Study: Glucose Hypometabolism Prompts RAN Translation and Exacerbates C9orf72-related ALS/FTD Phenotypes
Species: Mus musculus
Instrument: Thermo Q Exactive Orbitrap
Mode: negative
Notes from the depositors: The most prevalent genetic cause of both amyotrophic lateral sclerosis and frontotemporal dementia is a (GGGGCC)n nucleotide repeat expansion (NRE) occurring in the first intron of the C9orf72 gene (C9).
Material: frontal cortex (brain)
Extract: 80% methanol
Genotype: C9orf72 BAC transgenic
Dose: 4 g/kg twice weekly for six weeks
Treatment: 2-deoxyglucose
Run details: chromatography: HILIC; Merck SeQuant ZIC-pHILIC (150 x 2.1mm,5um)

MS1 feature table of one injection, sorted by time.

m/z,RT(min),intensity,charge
125.900,1.13,3.8e4,-
105.019,1.27,8.8e4,-
127.004,1.34,6.5e4,-
127.004,1.52,7.1e4,-
105.019,1.56,9.2e4,-
125.900,1.70,3.6e4,-
119.039,1.75,3.3e4,-
105.019,1.79,9.3e4,-
119.030,1.88,2.9e4,-
125.900,1.90,4.2e4,-
434.266,1.92,1.6e5,1
374.245,1.92,1.1e5,1
313.078,1.92,5.0e4,1
376.969,1.95,8.4e4,-
250.976,1.95,3.0e4,-
239.060,1.99,1.2e5,-
211.134,2.01,3.7e4,-
365.033,2.08,1.0e5,1
347.023,2.10,5.0e4,-
191.108,2.10,3.6e4,-
239.129,2.14,1.8e5,1
127.004,2.14,6.8e4,-
125.900,2.14,4.2e4,-
274.979,2.16,1.5e5,-
165.041,2.16,8.6e4,-
233.046,2.18,2.1e5,-
225.062,2.18,5.7e4,-
236.096,2.21,3.5e4,-
297.147,2.23,8.3e4,-
293.176,2.23,7.9e4,1
197.082,2.29,3.0e4,-
255.010,2.36,1.5e5,-
187.134,2.40,4.3e4,-
118.030,2.40,3.1e4,-
162.982,2.43,9.9e4,-
114.936,2.45,1.3e5,-
118.993,2.45,3.2e4,-
227.041,2.47,4.4e4,-
215.129,2.47,4.1e4,-
351.017,2.47,3.6e4,-
351.218,2.47,3.0e4,-
144.045,2.54,1.4e5,-
245.012,2.54,5.5e4,-
229.144,2.54,3.7e4,-
363.018,2.56,2.6e5,1
105.960,2.56,1.8e5,-
173.118,2.56,1.3e5,1
148.061,2.56,4.4e4,-
221.082,2.67,4.0e4,-
230.997,2.70,3.6e5,1
327.120,2.70,1.2e5,1
201.113,2.70,6.9e4,-
253.050,2.70,3.1e4,-
127.004,2.74,6.3e4,-
122.061,2.74,4.5e4,-
136.040,2.76,2.3e5,1
108.045,2.76,1.7e5,-
187.007,2.78,1.1e5,-
239.032,2.81,2.5e5,1
213.026,2.81,1.5e5,-
277.123,2.81,7.0e4,-
149.001,2.81,4.5e4,-
204.981,2.83,4.2e4,-
114.936,2.90,1.2e5,-
277.156,2.90,8.5e4,-
185.118,2.90,5.6e4,-
451.161,2.90,3.6e4,-
163.076,2.90,3.6e4,-
313.105,2.90,3.2e4,-
391.140,2.90,3.0e4,-
242.176,2.92,1.3e5,-
127.003,2.92,5.9e4,-
303.138,2.92,5.6e4,-
144.992,2.92,5.5e4,-
125.097,2.92,4.6e4,-
168.103,2.92,3.4e4,-
374.175,2.92,3.1e4,-
159.102,2.94,2.0e5,-
129.092,2.94,1.7e5,-
243.171,2.94,1.1e5,-
187.097,2.94,1.1e5,-
269.114,2.94,7.4e4,-
596.287,2.94,6.3e4,1
199.134,2.94,6.0e4,-
512.268,2.94,5.8e4,1
241.073,2.94,5.8e4,-
183.102,2.94,5.5e4,-
267.949,2.94,5.5e4,-
189.113,2.94,4.0e4,-
510.253,2.94,3.3e4,-
380.174,2.94,3.3e4,-
145.087,2.96,2.0e5,-
321.095,2.96,1.0e5,-
148.040,2.96,9.8e4,-
174.829,2.96,4.2e4,-
175.097,2.96,3.8e4,-
528.263,2.96,3.0e4,-
369.228,2.98,5.4e4,-
261.007,2.98,5.0e4,-
279.081,3.01,1.1e5,1
185.028,3.05,3.2e5,1
264.091,3.07,4.8e4,-
207.012,3.07,4.2e4,-
199.061,3.12,6.1e4,-
229.155,3.14,4.4e4,-
114.990,3.16,1.9e5,-
112.953,3.16,1.6e5,-
125.900,3.16,5.2e4,-
143.915,3.16,3.1e4,-
117.019,3.20,4.1e5,-
356.103,3.20,5.0e4,-
216.033,3.22,8.4e4,-
125.900,3.22,6.1e4,-
246.981,3.25,3.7e4,-
135.031,3.25,3.7e4,-
165.055,3.27,7.0e4,-
201.918,3.27,5.1e4,-
112.974,3.29,1.2e5,-
170.944,3.31,5.3e4,-
146.966,3.31,3.3e4,-
213.964,3.31,3.1e4,-
194.082,3.31,3.1e4,-
197.963,3.33,1.1e5,-
203.001,3.33,3.2e4,-
154.973,3.33,3.1e4,-
182.046,3.35,2.0e5,-
172.991,3.35,1.8e5,1
152.978,3.35,9.6e4,-
122.022,3.35,6.2e4,-
101.002,3.35,4.7e4,-
210.962,3.35,4.4e4,-
264.934,3.35,3.8e4,-
285.031,3.37,7.4e4,-
276.991,3.37,2.9e4,-
355.076,3.39,4.1e4,-
132.868,3.41,6.0e4,-
134.865,3.43,3.5e4,-
123.028,3.43,3.0e4,-
160.907,3.43,2.9e4,-
112.821,3.45,1.3e5,-
193.108,3.45,3.1e4,-
116.035,3.47,2.3e5,-
112.975,3.47,7.6e4,-
112.997,3.47,7.5e4,-
127.003,3.47,7.4e4,-
113.016,3.49,3.3e5,-
125.900,3.49,5.3e4,-
116.907,3.51,3.8e5,-
118.904,3.51,3.5e5,-
164.891,3.51,6.7e4,-
181.062,3.54,1.4e5,-
132.982,3.54,6.0e4,-
215.038,3.54,3.7e4,-
160.897,3.56,2.0e5,-
112.953,3.56,1.4e5,-
271.057,3.56,3.8e4,-
156.012,3.56,3.1e4,-
163.004,3.56,3.0e4,-
162.894,3.58,1.9e5,-
120.901,3.58,1.1e5,-
224.894,3.58,6.3e4,-
118.969,3.58,3.4e4,-
287.002,3.60,1.0e5,1
354.105,3.60,7.9e4,-
277.059,3.60,6.7e4,-
222.897,3.60,6.1e4,-
197.852,3.60,3.0e4,-
124.040,3.62,3.0e5,-
301.104,3.62,1.7e5,1
127.003,3.62,6.2e4,-
204.970,3.64,5.7e4,-
241.083,3.66,2.1e5,-
304.078,3.66,4.4e4,-
199.007,3.68,3.5e4,-
125.035,3.75,1.8e5,-
205.035,3.82,2.3e5,1
224.005,3.84,3.6e4,-
242.049,3.84,3.5e4,-
151.051,3.88,7.9e4,-
149.061,3.88,4.7e4,-
171.012,3.95,3.2e4,-
248.079,3.97,3.6e4,-
113.036,4.00,8.6e4,-
129.030,4.00,8.1e4,-
188.986,4.02,3.2e5,1
308.100,4.02,4.4e4,-
122.072,4.02,3.0e4,-
119.030,4.04,3.3e4,-
159.066,4.09,8.6e4,-
109.029,4.09,2.9e4,-
236.093,4.13,7.6e4,1
87.020,4.16,3.0e5,-
202.108,4.16,5.8e4,-
142.996,4.18,3.6e4,-
206.082,4.25,1.4e5,1
377.197,4.27,3.8e4,1
204.981,4.34,3.1e4,-
159.030,4.36,3.1e4,-
165.055,4.38,9.6e4,-
168.999,4.38,4.2e4,-
143.991,4.45,3.3e4,-
193.071,4.52,7.0e4,-
133.050,4.52,3.7e4,-
166.051,4.54,1.8e5,1
222.026,4.54,7.5e4,-
119.030,4.54,3.0e4,-
172.098,4.58,9.3e4,-
263.044,4.58,9.2e4,-
290.063,4.58,5.5e4,-
227.067,4.60,2.6e5,1
287.088,4.60,1.7e5,1
261.134,4.60,3.2e4,-
242.013,4.65,8.8e4,-
195.033,4.65,3.0e4,-
111.015,4.69,6.6e4,-
110.990,4.69,3.6e4,-
170.833,4.72,3.4e5,1
151.012,4.72,7.0e4,-
174.829,4.72,6.5e4,-
168.836,4.74,2.2e5,-
83.014,4.74,9.9e4,-
193.023,4.74,9.5e4,-
197.022,4.74,5.5e4,-
133.992,4.74,3.9e4,-
112.017,4.76,7.7e4,-
295.068,4.80,9.0e4,1
116.934,4.83,7.7e4,-
125.900,4.83,6.3e4,-
149.944,4.83,2.9e4,-
192.066,4.87,6.2e4,-
203.092,4.87,5.9e4,-
349.002,4.87,4.4e4,-
147.066,4.89,3.4e4,-
147.946,4.92,6.2e4,-
112.988,4.92,4.5e4,-
277.110,4.94,4.4e4,-
315.106,4.94,3.6e4,-
194.049,4.94,3.6e4,-
220.065,4.98,5.4e4,-
159.102,5.00,7.2e4,-
333.007,5.03,2.0e5,1
203.997,5.05,3.6e4,-
119.030,5.11,3.9e4,-
161.045,5.13,1.7e5,-
126.056,5.13,3.8e4,-
205.035,5.15,1.2e5,-
237.091,5.15,5.1e4,-
436.127,5.15,4.1e4,-
381.009,5.15,3.8e4,-
113.061,5.15,3.7e4,-
271.105,5.15,3.6e4,-
71.014,5.15,3.1e4,-
134.039,5.17,5.3e4,-
490.116,5.17,5.1e4,-
241.119,5.17,4.5e4,-
122.022,5.17,3.6e4,-
158.989,5.17,3.5e4,-
158.118,5.17,3.3e4,-
201.124,5.19,1.0e5,-
468.221,5.19,4.6e4,-
816.255,5.19,4.3e4,-
302.082,5.19,4.3e4,-
531.282,5.19,3.8e4,-
448.040,5.19,3.0e4,-
156.991,5.21,3.0e5,-
81.529,5.21,2.1e5,-
430.095,5.21,1.3e5,-
134.007,5.21,7.5e4,-
152.986,5.21,4.5e4,-
808.268,5.23,3.7e5,-
637.159,5.23,3.5e5,-
188.093,5.23,1.4e5,-
268.094,5.23,1.2e5,-
188.002,5.23,1.2e5,-
237.124,5.23,1.1e5,-
134.087,5.23,1.0e5,-
352.106,5.23,1.0e5,-
380.083,5.23,9.8e4,-
266.074,5.23,8.8e4,-
555.167,5.23,6.8e4,-
366.015,5.23,6.2e4,-
149.027,5.23,6.0e4,-
466.102,5.23,5.3e4,-
424.089,5.23,4.6e4,-
326.171,5.23,4.3e4,-
136.047,5.23,4.2e4,-
719.163,5.23,4.1e4,-
455.189,5.23,3.9e4,-
504.220,5.23,3.6e4,-
452.135,5.23,3.1e4,-
326.136,5.25,2.2e5,-
326.266,5.25,2.0e5,-
125.900,5.25,1.2e5,-
173.045,5.25,7.4e4,-
325.306,5.25,5.8e4,-
185.039,5.25,5.2e4,-
266.108,5.25,3.6e4,-
408.113,5.27,3.1e5,1
123.902,5.27,2.2e5,-
142.020,5.27,2.1e5,-
267.086,5.27,2.1e5,-
441.119,5.27,1.4e5,1
107.036,5.27,1.2e5,-
370.074,5.27,1.0e5,-
807.272,5.27,8.8e4,-
356.121,5.27,8.0e4,-
326.922,5.27,5.1e4,-
324.048,5.27,4.6e4,-
332.061,5.27,3.8e4,-
351.109,5.27,3.1e4,-
312.095,5.29,4.2e5,1
81.529,5.29,2.4e5,-
530.279,5.29,1.5e5,-
128.933,5.29,1.4e5,-
809.271,5.29,1.2e5,-
157.050,5.29,1.1e5,-
231.135,5.29,9.3e4,-
636.163,5.29,8.7e4,-
185.056,5.29,8.1e4,-
333.028,5.29,6.6e4,-
350.071,5.29,6.4e4,-
436.194,5.29,4.9e4,-
424.077,5.29,4.9e4,-
257.078,5.29,4.8e4,-
213.186,5.29,4.7e4,-
292.085,5.29,3.9e4,-
148.043,5.29,3.4e4,-
126.936,5.31,1.6e5,-
159.052,5.31,1.3e5,-
288.072,5.31,1.3e5,-
559.182,5.31,8.4e4,-
309.095,5.31,7.3e4,-
615.189,5.31,5.4e4,-
143.021,5.31,5.0e4,-
313.089,5.31,3.9e4,-
326.126,5.33,3.2e5,-
325.951,5.33,1.6e5,-
329.118,5.33,1.4e5,-
326.142,5.33,1.1e5,-
134.051,5.33,1.1e5,-
114.031,5.33,8.4e4,-
364.066,5.33,7.1e4,-
498.141,5.33,6.2e4,-
384.152,5.33,5.3e4,-
440.106,5.33,4.0e4,-
394.033,5.33,3.9e4,-
134.006,5.35,1.0e5,-
134.054,5.35,8.0e4,-
231.044,5.35,7.6e4,-
222.048,5.35,6.6e4,-
139.007,5.35,4.9e4,-
178.051,5.35,4.8e4,-
131.017,5.35,3.3e4,-
195.029,5.37,1.2e5,-
247.118,5.37,3.8e4,-
132.030,5.37,3.8e4,-
638.161,5.39,1.2e5,-
204.981,5.39,5.5e4,-
197.026,5.39,4.0e4,-
202.072,5.39,3.5e4,-
223.020,5.41,2.0e5,1
246.981,5.41,5.7e4,-
490.117,5.41,5.6e4,-
391.141,5.41,4.0e4,-
175.007,5.41,3.7e4,-
202.108,5.41,3.6e4,-
446.070,5.41,3.1e4,-
392.138,5.43,1.8e5,1
299.006,5.43,1.6e5,-
170.997,5.43,9.3e4,-
124.004,5.43,9.1e4,-
305.023,5.43,7.8e4,-
121.041,5.43,3.9e4,-
236.060,5.43,3.4e4,-
134.042,5.45,9.3e4,-
401.144,5.45,6.0e4,-
127.897,5.45,4.1e4,-
232.028,5.47,2.8e5,-
170.024,5.47,2.1e5,-
197.043,5.47,2.1e5,-
172.021,5.49,7.6e4,-
294.993,5.49,5.0e4,-
188.035,5.49,4.3e4,-
227.140,5.49,3.9e4,-
124.991,5.49,3.8e4,-
263.012,5.51,3.9e4,-
111.056,5.53,5.3e4,-
381.009,5.53,4.8e4,-
262.108,5.53,3.3e4,-
170.833,5.55,5.4e4,-
168.836,5.55,3.8e4,-
218.049,5.57,3.9e4,-
179.002,5.57,3.1e4,-
448.040,5.57,3.1e4,-
197.022,5.59,4.5e4,-
221.066,5.61,1.2e5,1
102.031,5.63,6.2e4,-
175.097,5.66,3.3e4,-
100.985,5.66,3.2e4,-
181.009,5.70,7.2e4,-
